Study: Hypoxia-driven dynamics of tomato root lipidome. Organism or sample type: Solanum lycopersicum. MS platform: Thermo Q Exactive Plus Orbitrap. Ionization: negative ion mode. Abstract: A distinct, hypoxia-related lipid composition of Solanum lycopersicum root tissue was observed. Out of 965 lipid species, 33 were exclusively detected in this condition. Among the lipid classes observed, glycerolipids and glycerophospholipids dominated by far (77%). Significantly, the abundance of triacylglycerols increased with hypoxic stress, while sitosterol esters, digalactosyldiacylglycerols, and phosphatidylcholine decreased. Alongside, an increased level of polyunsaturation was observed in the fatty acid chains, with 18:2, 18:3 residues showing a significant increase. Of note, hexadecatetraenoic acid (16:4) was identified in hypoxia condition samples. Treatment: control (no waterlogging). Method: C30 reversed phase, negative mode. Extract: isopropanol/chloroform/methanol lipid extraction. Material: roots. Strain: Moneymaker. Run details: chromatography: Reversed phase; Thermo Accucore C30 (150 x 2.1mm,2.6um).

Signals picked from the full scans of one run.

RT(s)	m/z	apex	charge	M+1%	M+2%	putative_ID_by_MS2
1668	134.8935	1.1e6	-	-	-
1681	239.0596	9.9e5	-	-	-
1683	115.9194	4.3e6	-	-	-
1683	923.7927	1.6e6	1	64	20
1683	383.2595	1.3e6	-	-	-	C25H35O3-
1691	971.7925	9.0e5	1	69	-
1696	115.9194	3.0e6	-	-	-
1699	226.9782	1.9e6	-	-	-
1709	951.8237	2.9e6	1	62	24
1710	115.9194	3.3e6	-	-	-
1710	196.8783	1.0e6	-	-	-
1710	239.0596	8.6e5	-	-	-
1720	248.9603	1.8e7	-	-	-
1720	197.9626	2.2e6	-	-	-
1725	325.0589	3.7e6	-	-	-
1733	170.8324	1.2e6	1	5	46
1733	979.8551	1.0e6	1	69	25
1772	209.8493	1.1e6	-	-	-
1775	212.8492	1.5e6	-	-	-
1775	210.8484	1.1e6	-	-	-
1778	115.9194	1.3e6	-	-	-
1783	206.8503	1.0e6	-	-	-
1799	116.9272	1.1e6	-	-	-
1816	116.9272	9.9e5	-	-	-
1830	197.8073	4.7e6	-	-	-
1833	195.8103	3.7e6	-	-	-
1833	199.8044	2.2e6	-	-	-
1835	116.9272	9.4e5	-	-	-
1840	179.8396	2.3e6	1	3	91
1840	180.9722	1.4e6	-	-	-
1840	222.8778	8.6e5	-	-	-
1850	116.9272	9.4e5	-	-	-
1867	115.9194	1.0e6	-	-	-
1885	370.2220	2.2e6	1	18	-
1885	116.9272	1.1e6	-	-	-
1887	115.9194	1.2e6	-	-	-
1895	116.9272	1.1e6	-	-	-
1900	369.2185	9.3e6	-	-	-	C22H29N2O3-
1902	116.9272	1.2e6	-	-	-
1919	116.9272	1.2e6	-	-	-
1949	339.2331	5.1e6	1	26	-
1963	115.9194	1.3e6	-	-	-
1963	116.9272	1.3e6	-	-	-
1978	115.9194	1.4e6	-	-	-
2018	116.9272	1.2e6	-	-	-
2036	115.9193	1.4e6	-	-	-
2038	116.9272	1.3e6	-	-	-
2049	158.9745	1.5e6	-	-	-
2051	116.9272	1.3e6	-	-	-
2054	115.9194	1.4e6	-	-	-
2066	116.9272	1.3e6	-	-	-
2077	116.9272	1.3e6	-	-	-
2078	158.9745	1.6e6	-	-	-
2078	116.9272	1.3e6	-	-	-
2088	116.9272	1.3e6	-	-	-
2103	113.9876	9.2e5	-	-	-
2121	116.9272	1.3e6	-	-	-
2163	116.9272	1.3e6	-	-	-
2174	115.9194	1.3e6	-	-	-
2187	116.9272	1.2e6	-	-	-
2200	226.9782	2.7e6	-	-	-
2200	113.9876	1.0e6	-	-	-
2205	116.9272	1.2e6	-	-	-
2230	116.9272	1.2e6	-	-	-
2243	116.9272	1.2e6	-	-	-
2260	116.9272	1.2e6	-	-	-
2262	113.9876	9.8e5	-	-	-
2268	116.9272	1.1e6	-	-	-
2283	113.9876	1.0e6	-	-	-
2299	437.2059	9.1e5	-	-	-
2301	112.9842	4.5e7	-	-	-
2301	551.1989	2.1e6	1	28	-
2301	231.9314	1.4e6	-	-	-
2301	235.9258	8.6e5	-	-	-
2304	115.9193	6.6e6	-	-	-
2304	180.9723	2.6e6	1	3	-
2304	236.9300	1.2e6	1	3	-
2304	316.9480	1.0e6	-	-	-
2306	128.9583	1.1e6	-	-	-
2309	116.9272	2.1e7	1	0	6
2309	113.9249	1.2e6	-	-	-
2309	114.9328	1.0e6	-	-	-
2309	160.9174	9.5e5	-	-	-
2309	100.9245	8.4e5	-	-	-
2311	100.9322	5.9e6	-	-	-
2311	222.8778	2.1e6	1	2	-
2311	117.9350	1.7e6	-	-	-
2311	220.8771	1.5e6	-	-	-
2311	219.8782	1.3e6	-	-	-
2311	216.8792	1.3e6	-	-	-
2311	133.9224	9.9e5	-	-	-
2311	224.8799	8.6e5	-	-	-
2312	132.9222	8.3e6	-	-	-
2312	336.8557	8.8e5	1	14	40
2314	144.9223	1.6e7	-	-	-
2317	113.9249	1.2e6	-	-	-
2323	118.9229	1.4e6	-	-	-
2333	113.9249	1.2e6	-	-	-
2352	113.9249	1.2e6	-	-	-
2355	144.9223	1.7e7	-	-	-
2355	100.9322	5.7e6	-	-	-
2355	149.9358	1.9e6	-	-	-
2357	187.0968	8.6e5	1	9	-
2363	100.9322	5.2e6	-	-	-
2363	118.9228	1.2e6	-	-	-
2367	113.9249	1.2e6	-	-	-
2368	118.9230	1.2e6	-	-	-
2381	100.9322	5.2e6	-	-	-
2381	149.9358	1.7e6	-	-	-
2387	118.9230	1.2e6	-	-	-
2404	113.9249	1.2e6	-	-	-
2415	100.9322	5.6e6	-	-	-
2439	113.9249	1.2e6	-	-	-
2446	100.9322	5.1e6	-	-	-
